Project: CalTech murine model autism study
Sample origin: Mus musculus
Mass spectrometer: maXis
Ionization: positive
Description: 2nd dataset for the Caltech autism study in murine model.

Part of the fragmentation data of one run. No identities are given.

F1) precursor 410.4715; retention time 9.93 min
(127.1103, 35)
(143.9564, 23)
(166.0689, 27)
(170.9944, 22)
(174.9839, 37)
(183.0498, 23)
(184.0688, 22)
(185.0727, 34)
(193.0847, 35)
(200.0971, 43)
(215.0350, 32)
(227.0444, 22)
(240.0933, 30)
(246.1419, 24)
(264.2612, 28)
(265.2673, 23)
(278.3084, 27)
(283.1218, 21)
(292.3234, 54)
(326.7899, 18)
(372.1219, 48)
(387.7580, 34)
(397.7468, 37)
(398.2725, 31)
(398.7055, 24)
(408.3420, 19)
(408.8348, 23)
(410.4719, 999)

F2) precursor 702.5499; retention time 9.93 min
(104.1111, 29)
(124.9983, 38)
(184.0726, 999)
(185.0775, 81)
(191.1756, 20)
(250.2549, 66)
(264.2548, 25)
(266.2536, 20)
(266.2812, 56)
(279.2634, 23)
(289.7303, 31)
(339.2987, 32)
(364.2491, 30)
(411.1764, 20)
(504.4727, 45)
(522.4408, 31)
(522.4957, 64)
(563.5554, 36)
(575.5015, 46)
(609.2793, 23)
(657.2645, 25)
(702.5529, 143)

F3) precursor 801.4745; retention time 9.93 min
(124.9997, 73)
(125.0961, 50)
(136.0163, 36)
(146.9808, 47)
(182.1244, 43)
(184.0729, 999)
(185.0747, 50)
(199.1316, 61)
(207.0999, 65)
(221.1149, 106)
(383.2523, 32)
(384.2407, 46)
(392.2931, 33)
(405.2215, 121)
(419.2435, 96)
(603.3503, 73)
(605.5624, 34)
(617.3833, 36)
(656.5599, 43)
(658.6036, 45)
(661.6414, 53)
(780.4827, 37)
(780.5076, 36)
(782.5570, 37)
(798.0391, 34)
(798.5915, 88)
(799.5593, 41)
(801.4780, 717)

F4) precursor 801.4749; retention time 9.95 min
(184.0723, 999)
(185.0768, 75)
(199.1341, 150)
(201.1615, 39)
(221.1119, 68)
(302.0243, 42)
(321.8485, 39)
(385.2766, 37)
(405.2260, 96)
(419.2326, 58)
(581.3633, 81)
(582.3735, 35)
(603.3539, 101)
(605.5559, 64)
(656.5705, 56)
(659.5927, 39)
(661.6177, 41)
(662.6096, 56)
(780.4857, 47)
(780.5889, 36)
(786.5060, 46)
(797.5156, 45)
(798.5604, 90)
(798.6689, 37)
(799.4620, 36)
(799.5618, 118)
(799.6379, 65)
(801.4720, 625)

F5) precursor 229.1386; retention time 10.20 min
(129.9699, 66)
(185.0972, 50)
(188.0794, 143)
(189.1151, 104)
(190.1164, 77)
(200.9709, 158)
(227.1544, 127)
(229.1375, 999)

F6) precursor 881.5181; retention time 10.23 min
(157.0990, 51)
(184.0722, 739)
(185.0738, 66)
(203.0519, 53)
(265.0070, 93)
(283.0194, 999)
(284.0187, 55)
(303.9910, 42)
(305.9833, 125)
(313.2783, 130)
(339.2787, 56)
(341.2998, 56)
(599.5005, 92)
(601.5079, 43)
(621.4734, 50)
(621.5105, 85)
(622.4850, 67)
(625.5238, 276)
(626.5367, 92)
(627.5287, 172)
(699.5730, 48)
(793.4803, 44)
(878.4431, 47)
(878.5706, 204)
(878.6490, 47)
(879.5050, 54)
(879.5768, 144)
(881.5129, 639)

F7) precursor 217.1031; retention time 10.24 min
(80.9473, 103)
(90.9780, 141)
(213.9777, 52)
(217.1033, 999)

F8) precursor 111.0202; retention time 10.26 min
(88.0056, 677)
(89.0040, 102)
(97.0090, 999)
(99.9475, 110)
(100.0126, 176)
(100.9501, 40)
(106.0129, 556)
(109.0199, 611)

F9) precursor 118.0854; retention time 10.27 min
(93.9546, 42)
(118.0857, 999)

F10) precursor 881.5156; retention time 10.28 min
(98.9831, 46)
(163.1111, 47)
(184.0746, 494)
(265.2575, 51)
(283.0182, 999)
(284.0267, 116)
(285.0145, 61)
(301.0317, 73)
(305.9781, 121)
(313.2796, 65)
(599.5041, 150)
(600.5032, 102)
(602.5164, 46)
(603.5267, 61)
(604.5358, 50)
(621.4901, 118)
(622.4866, 48)
(623.4986, 145)
(625.5162, 251)
(626.5283, 103)
(627.5338, 339)
(753.4738, 51)
(793.4835, 67)
(878.4641, 51)
(878.5788, 112)
(879.4922, 67)
(879.6039, 92)
(881.5148, 928)

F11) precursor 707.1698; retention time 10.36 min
(97.1069, 54)
(108.0833, 54)
(146.9811, 42)
(184.0756, 349)
(187.0400, 39)
(286.9948, 61)
(301.0635, 81)
(313.2743, 39)
(317.0882, 51)
(339.2523, 41)
(344.9767, 43)
(355.0744, 80)
(360.0239, 43)
(371.0956, 70)
(373.1010, 46)
(466.3317, 39)
(562.5264, 42)
(563.5419, 226)
(564.5408, 42)
(565.5688, 41)
(569.4727, 48)
(670.1727, 42)
(703.5722, 122)
(704.4555, 61)
(704.5682, 97)
(705.4638, 62)
(705.4904, 61)
(707.1651, 999)

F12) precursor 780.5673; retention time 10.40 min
(125.0008, 48)
(146.9808, 28)
(184.0720, 999)
(185.0764, 28)
(359.2587, 26)
(361.2751, 51)
(389.3040, 31)
(420.3265, 27)
(637.5532, 22)
(639.5682, 28)
(778.5378, 91)
(780.5579, 140)

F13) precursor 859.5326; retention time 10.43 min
(86.0995, 40)
(95.0856, 67)
(115.0821, 45)
(135.1155, 43)
(155.0147, 57)
(184.0722, 773)
(185.0755, 141)
(207.9958, 159)
(210.0081, 41)
(239.2273, 65)
(283.0157, 326)
(313.2765, 303)
(333.2844, 41)
(577.5113, 52)
(597.4667, 80)
(599.4507, 142)
(599.5026, 999)
(600.5085, 468)
(601.5004, 119)
(602.5038, 43)
(603.5312, 190)
(604.5425, 69)
(651.5265, 53)
(676.2882, 41)
(855.5770, 228)
(856.5759, 147)
(857.5138, 199)
(859.5238, 123)

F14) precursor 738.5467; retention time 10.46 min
(117.0714, 12)
(123.1162, 9)
(124.9998, 10)
(183.9284, 9)
(184.0725, 352)
(185.0771, 53)
(186.1141, 10)
(279.2815, 9)
(311.2534, 19)
(312.2675, 10)
(330.2736, 14)
(331.2808, 13)
(407.1826, 9)
(461.1966, 9)
(484.3208, 10)
(552.4489, 9)
(597.4916, 77)
(598.4876, 70)
(599.5225, 9)
(600.4999, 10)
(682.4828, 17)
(734.5722, 32)
(735.4899, 25)
(735.5750, 85)
(735.9271, 10)
(736.4836, 10)
(736.5613, 22)
(738.5495, 999)

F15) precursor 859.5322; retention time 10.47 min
(121.0982, 81)
(135.1150, 58)
(184.0459, 62)
(184.0730, 753)
(185.0768, 215)
(185.1290, 61)
(189.1637, 63)
(208.0007, 74)
(269.2261, 55)
(283.0204, 304)
(305.9806, 71)
(313.2739, 114)
(341.2971, 60)
(441.3038, 57)
(465.2372, 62)
(597.4866, 53)
(599.5032, 999)
(600.5055, 460)
(601.5167, 164)
(602.5255, 100)
(603.5340, 224)
(604.5502, 129)
(855.5866, 121)
(856.4380, 62)
(856.5779, 129)
(856.7273, 63)
(857.5186, 221)
(859.5380, 125)

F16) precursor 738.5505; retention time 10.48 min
(125.0006, 40)
(131.0827, 9)
(135.1167, 11)
(137.1003, 13)
(184.0726, 427)
(184.8920, 11)
(185.0750, 49)
(311.2573, 15)
(502.3137, 11)
(512.9280, 11)
(594.5036, 11)
(595.4793, 23)
(597.4337, 16)
(597.4893, 152)
(598.4863, 58)
(599.5204, 12)
(601.5173, 11)
(667.5104, 10)
(682.4805, 13)
(728.8480, 10)
(734.5670, 49)
(735.2938, 10)
(735.5025, 31)
(735.5758, 136)
(736.4545, 10)
(736.5262, 33)
(736.5720, 46)
(738.5527, 999)

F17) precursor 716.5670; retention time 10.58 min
(124.9971, 52)
(135.1155, 58)
(169.8657, 38)
(184.0731, 999)
(220.2147, 30)
(226.9189, 33)
(252.2664, 142)
(253.2654, 40)
(254.2760, 37)
(263.8927, 30)
(264.2683, 667)
(265.2443, 33)
(265.2698, 145)
(266.2592, 32)
(282.2734, 29)
(306.2762, 46)
(506.4758, 38)
(518.4924, 159)
(521.5047, 38)
(536.5026, 116)
(537.4977, 77)
(548.2844, 35)
(573.4857, 353)
(574.4926, 247)
(698.5609, 161)
(699.5668, 91)
(703.5793, 40)
(714.4966, 199)

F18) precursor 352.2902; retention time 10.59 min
(85.0999, 46)
(86.0965, 148)
(95.0859, 30)
(124.9996, 104)
(125.1321, 35)
(134.0605, 44)
(137.1351, 39)
(144.9768, 38)
(155.0880, 65)
(184.0442, 33)
(184.0711, 999)
(185.0771, 121)
(186.0746, 39)
(218.8998, 30)
(256.2641, 43)
(264.2254, 44)
(264.2679, 680)
(265.2695, 135)
(266.8448, 27)
(267.1435, 27)
(276.1311, 30)
(283.1743, 28)
(301.7154, 30)
(316.1005, 36)
(343.2817, 186)
(343.7891, 227)
(350.2163, 33)
(350.2714, 35)

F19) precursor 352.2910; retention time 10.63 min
(79.0539, 34)
(85.0294, 41)
(85.1032, 34)
(86.0974, 34)
(95.0862, 40)
(96.0814, 34)
(105.0455, 30)
(124.9973, 106)
(184.0731, 999)
(185.0750, 104)
(186.0291, 36)
(224.1706, 30)
(239.2317, 32)
(256.2592, 71)
(261.1674, 36)
(264.2694, 539)
(265.2734, 76)
(285.1334, 39)
(290.0827, 39)
(290.9017, 45)
(294.2254, 30)
(306.2078, 35)
(312.3160, 35)
(331.9169, 45)
(343.2867, 112)
(343.7893, 62)
(344.2918, 72)
(350.1823, 72)

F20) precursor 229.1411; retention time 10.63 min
(108.0802, 45)
(135.9679, 114)
(145.9508, 86)
(162.9833, 73)
(189.0778, 98)
(200.0724, 82)
(213.1030, 86)
(229.1419, 999)

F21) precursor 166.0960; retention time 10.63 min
(124.0857, 689)
(148.0881, 202)
(166.0963, 999)

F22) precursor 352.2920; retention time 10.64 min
(85.1023, 75)
(86.0984, 100)
(89.8890, 52)
(104.1061, 28)
(105.0312, 43)
(125.0012, 102)
(151.0395, 31)
(184.0283, 31)
(184.0727, 999)
(185.0728, 97)
(186.8799, 32)
(208.2148, 41)
(237.2258, 40)
(256.2679, 111)
(263.0264, 29)
(264.2665, 592)
(265.2196, 29)
(265.2703, 203)
(288.8528, 29)
(289.1156, 51)
(316.1063, 43)
(322.2705, 52)
(343.2839, 355)
(343.7930, 188)
(344.2893, 45)
(344.7883, 28)
(345.2844, 32)
(352.2939, 49)

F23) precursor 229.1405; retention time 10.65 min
(118.9648, 87)
(145.9244, 97)
(145.9546, 124)
(153.1329, 90)
(155.0628, 37)
(161.1053, 53)
(163.9655, 57)
(167.0626, 67)
(176.0860, 77)
(177.9543, 70)
(184.8817, 47)
(186.9657, 63)
(211.1210, 94)
(229.1408, 999)

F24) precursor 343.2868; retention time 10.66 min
(77.0064, 44)
(86.0976, 44)
(90.9786, 55)
(107.0819, 44)
(115.0847, 46)
(121.0996, 42)
(130.0771, 40)
(163.0751, 42)
(164.9079, 57)
(184.0724, 999)
(185.0735, 46)
(187.0765, 46)
(208.2071, 79)
(239.2411, 104)
(250.2503, 51)
(264.2380, 70)
(264.2668, 529)
(265.2698, 121)
(294.2846, 48)
(305.1718, 44)
(315.2621, 51)
(320.8487, 51)
(320.9126, 53)
(339.2195, 46)
(341.2659, 137)
(341.3614, 57)
(341.3801, 49)
(343.2873, 210)

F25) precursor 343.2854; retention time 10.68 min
(85.1025, 72)
(105.0330, 85)
(125.0016, 108)
(163.0818, 82)
(168.0722, 49)
(182.0588, 65)
(184.0332, 78)
(184.0708, 999)
(240.2324, 62)
(241.2374, 82)
(245.0725, 82)
(256.2605, 72)
(256.8592, 108)
(264.2655, 457)
(265.2744, 362)
(276.1954, 108)
(341.1625, 108)
(341.2236, 65)
(341.2655, 46)
(341.3541, 212)
(343.2851, 503)

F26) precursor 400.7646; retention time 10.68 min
(145.0143, 134)
(150.0919, 102)
(151.0043, 110)
(151.1457, 102)
(168.0359, 106)
(172.0253, 130)
(184.0735, 999)
(196.0327, 130)
(234.0432, 114)
(239.9891, 106)
(259.1210, 126)
(261.0742, 169)
(295.1523, 102)
(297.1606, 126)
(319.1736, 122)
(371.2389, 224)
(380.2477, 114)
(381.7239, 110)
(387.7545, 161)
(388.2551, 126)
(389.2417, 228)
(389.7477, 319)
(390.2907, 232)
(390.7419, 130)
(391.2573, 122)
(398.2579, 110)
(399.2402, 126)
(400.7643, 165)

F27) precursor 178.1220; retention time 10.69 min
(119.0507, 271)
(151.0861, 145)
(161.0656, 68)
(178.1242, 999)

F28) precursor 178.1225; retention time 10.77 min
(100.9987, 61)
(119.0511, 386)
(136.0052, 70)
(149.9306, 46)
(178.1248, 999)

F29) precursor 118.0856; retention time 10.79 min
(116.9746, 277)
(117.9448, 128)
(118.0862, 999)

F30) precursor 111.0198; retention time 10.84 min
(78.9976, 310)
(88.0038, 801)
(96.0110, 551)
(97.0120, 749)
(97.0307, 258)
(98.0072, 267)
(100.0123, 551)
(106.0221, 310)
(107.0128, 181)
(109.0179, 999)

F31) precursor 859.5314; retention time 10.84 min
(81.0708, 147)
(146.9783, 69)
(149.1342, 86)
(184.0717, 724)
(203.0524, 61)
(207.9958, 208)
(233.1706, 75)
(283.0182, 540)
(313.2724, 276)
(452.3405, 72)
(575.4979, 95)
(576.5065, 84)
(599.4429, 92)
(599.5046, 999)
(600.5048, 451)
(601.5140, 117)
(603.5378, 261)
(604.5446, 80)
(673.5206, 78)
(675.5259, 61)
(725.5530, 119)
(740.5675, 76)
(769.4851, 61)
(856.5834, 153)
(856.6784, 75)
(857.5186, 536)
(857.6025, 144)
(859.5261, 201)

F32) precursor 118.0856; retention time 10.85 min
(94.9429, 131)
(118.0862, 999)

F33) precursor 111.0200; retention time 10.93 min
(88.0061, 300)
(89.0050, 139)
(97.0090, 760)
(100.0111, 244)
(101.0094, 205)
(106.0148, 511)
(108.0170, 283)
(109.0202, 999)

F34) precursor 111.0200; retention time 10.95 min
(88.0051, 753)
(97.0086, 999)
(97.0980, 175)
(100.0135, 272)
(106.0145, 830)
(109.0170, 532)

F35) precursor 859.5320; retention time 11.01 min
(125.0026, 112)
(184.0733, 999)
(185.0729, 259)
(207.9962, 314)
(283.0146, 817)
(312.2924, 79)
(313.2741, 145)
(314.2745, 108)
(398.2766, 103)
(489.2466, 89)
(575.4992, 122)
(576.5062, 87)
(577.5210, 132)
(599.5015, 904)
(600.5103, 348)
(601.4169, 87)
(601.5361, 99)
(603.5330, 215)
(604.5332, 199)
(652.5296, 79)
(671.4980, 234)
(698.9555, 85)
(726.5510, 89)
(769.4708, 141)
(831.5452, 85)
(856.4964, 136)
(856.5924, 440)
(857.5121, 451)

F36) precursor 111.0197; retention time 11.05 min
(78.9964, 239)
(87.0015, 276)
(88.0037, 693)
(97.0106, 999)
(98.0074, 253)
(102.9637, 224)
(106.0130, 209)
(109.0178, 291)

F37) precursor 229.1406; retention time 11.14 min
(131.0579, 113)
(148.1076, 65)
(157.0776, 61)
(160.1068, 77)
(163.9647, 89)
(182.9601, 117)
(189.1259, 133)
(190.0972, 97)
(229.1429, 999)

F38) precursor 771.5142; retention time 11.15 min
(81.0665, 38)
(119.0838, 49)
(129.0725, 46)
(146.9825, 78)
(164.0085, 52)
(184.0723, 999)
(195.0029, 148)
(196.0041, 42)
(203.1786, 57)
(385.2705, 101)
(387.2914, 34)
(388.2642, 43)
(389.2508, 35)
(410.2468, 39)
(603.5347, 39)
(626.5198, 95)
(627.4211, 34)
(627.5191, 57)
(709.5129, 45)
(727.4647, 113)
(728.4868, 34)
(728.5132, 36)
(729.4688, 45)
(767.5225, 48)
(768.5536, 184)
(769.5898, 118)
(769.6751, 64)
(771.5101, 272)

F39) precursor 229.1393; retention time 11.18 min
(97.0750, 59)
(124.0864, 54)
(129.9675, 69)
(131.0620, 79)
(149.0734, 77)
(184.8894, 89)
(188.0987, 54)
(199.0862, 40)
(201.0772, 59)
(211.1279, 47)
(229.1407, 999)

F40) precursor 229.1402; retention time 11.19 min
(119.9609, 102)
(123.1178, 50)
(123.9692, 73)
(184.8862, 55)
(185.8858, 76)
(189.1101, 67)
(190.0965, 93)
(190.1123, 102)
(190.8995, 61)
(227.2049, 53)
(229.1393, 999)

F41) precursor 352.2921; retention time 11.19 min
(86.0962, 41)
(109.0967, 35)
(121.0978, 47)
(125.0011, 43)
(154.9924, 39)
(158.9622, 51)
(159.9708, 53)
(165.1621, 66)
(182.0157, 53)
(184.0730, 999)
(185.0751, 43)
(208.1951, 35)
(216.9154, 45)
(230.1376, 55)
(256.0770, 45)
(256.2609, 53)
(264.2707, 356)
(265.2734, 160)
(266.2677, 37)
(307.2130, 41)
(322.1904, 58)
(334.1110, 37)
(342.3004, 51)
(343.2144, 68)
(343.2846, 399)
(343.7934, 97)
(344.2888, 119)
(350.2822, 92)

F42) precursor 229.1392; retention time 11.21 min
(121.9689, 82)
(145.9522, 51)
(148.0909, 106)
(184.8934, 62)
(186.9818, 48)
(200.9712, 62)
(211.1099, 79)
(229.1386, 999)

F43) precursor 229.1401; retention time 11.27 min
(148.0753, 42)
(163.9652, 105)
(169.0870, 33)
(184.8754, 31)
(202.1100, 48)
(213.1075, 44)
(229.1387, 999)

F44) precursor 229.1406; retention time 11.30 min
(121.9639, 72)
(125.0729, 86)
(145.0772, 144)
(148.0880, 66)
(153.0736, 66)
(154.0462, 66)
(170.0240, 77)
(181.9692, 69)
(184.8905, 69)
(188.1131, 77)
(189.1115, 102)
(190.1010, 44)
(201.0863, 66)
(211.1242, 72)
(229.1407, 999)

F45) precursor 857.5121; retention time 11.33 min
(121.1027, 71)
(147.1177, 64)
(184.0728, 552)
(207.9976, 313)
(262.1267, 63)
(265.0114, 72)
(283.0175, 999)
(284.0211, 130)
(301.0214, 71)
(305.9862, 63)
(313.2707, 85)
(361.2688, 61)
(575.4985, 111)
(578.5139, 80)
(583.5134, 79)
(597.4883, 82)
(599.5096, 319)
(600.5015, 205)
(601.5234, 75)
(652.5301, 64)
(725.5546, 80)
(791.5369, 61)
(793.4922, 74)
(838.4630, 61)
(853.6998, 69)
(854.5599, 115)
(854.8121, 74)
(857.5187, 807)

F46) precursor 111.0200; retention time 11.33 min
(87.0068, 192)
(88.0031, 959)
(97.0143, 656)
(98.0042, 232)
(100.0160, 323)
(100.9519, 282)
(106.0151, 504)
(109.0186, 999)
(111.0208, 222)

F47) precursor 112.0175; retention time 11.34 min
(88.0044, 811)
(89.0024, 348)
(92.9323, 91)
(97.0093, 999)
(98.0078, 645)
(98.0941, 165)
(99.9089, 63)
(100.0156, 787)
(106.0150, 377)
(107.0101, 228)
(109.0202, 257)

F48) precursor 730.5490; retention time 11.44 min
(124.9989, 36)
(135.1188, 33)
(184.0723, 999)
(185.0800, 39)
(186.0799, 29)
(307.2995, 24)
(308.2929, 25)
(337.2736, 39)
(339.2889, 290)
(392.2950, 121)
(462.2868, 32)
(543.4915, 32)
(587.5280, 24)
(589.5502, 51)
(590.5532, 49)
(622.2189, 23)
(668.4805, 35)
(727.5551, 38)
(728.5723, 27)
(730.5414, 243)

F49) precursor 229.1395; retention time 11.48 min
(85.1001, 60)
(119.9814, 124)
(172.0516, 89)
(172.0767, 75)
(182.9033, 78)
(184.8867, 53)
(186.9833, 78)
(211.1280, 75)
(212.2306, 71)
(229.1404, 999)

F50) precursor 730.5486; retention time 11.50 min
(124.9987, 43)
(184.0731, 999)
(185.0747, 86)
(265.2534, 30)
(307.2970, 36)
(339.2564, 23)
(339.2920, 168)
(340.2939, 40)
(392.2926, 66)
(587.5219, 26)
(589.5529, 33)
(727.5494, 29)
(728.5198, 28)
(730.5392, 205)

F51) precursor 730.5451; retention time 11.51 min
(86.0973, 22)
(95.0837, 25)
(124.9988, 56)
(184.0395, 31)
(184.0727, 999)
(185.0764, 26)
(186.0766, 30)
(339.2882, 278)
(340.2903, 31)
(392.2876, 68)
(393.2939, 34)
(462.2903, 32)
(544.4972, 21)
(589.5072, 22)
(589.5580, 59)
(590.5637, 46)
(727.5072, 29)
(727.5594, 27)
(728.4781, 20)
(728.5276, 33)
(728.5685, 35)
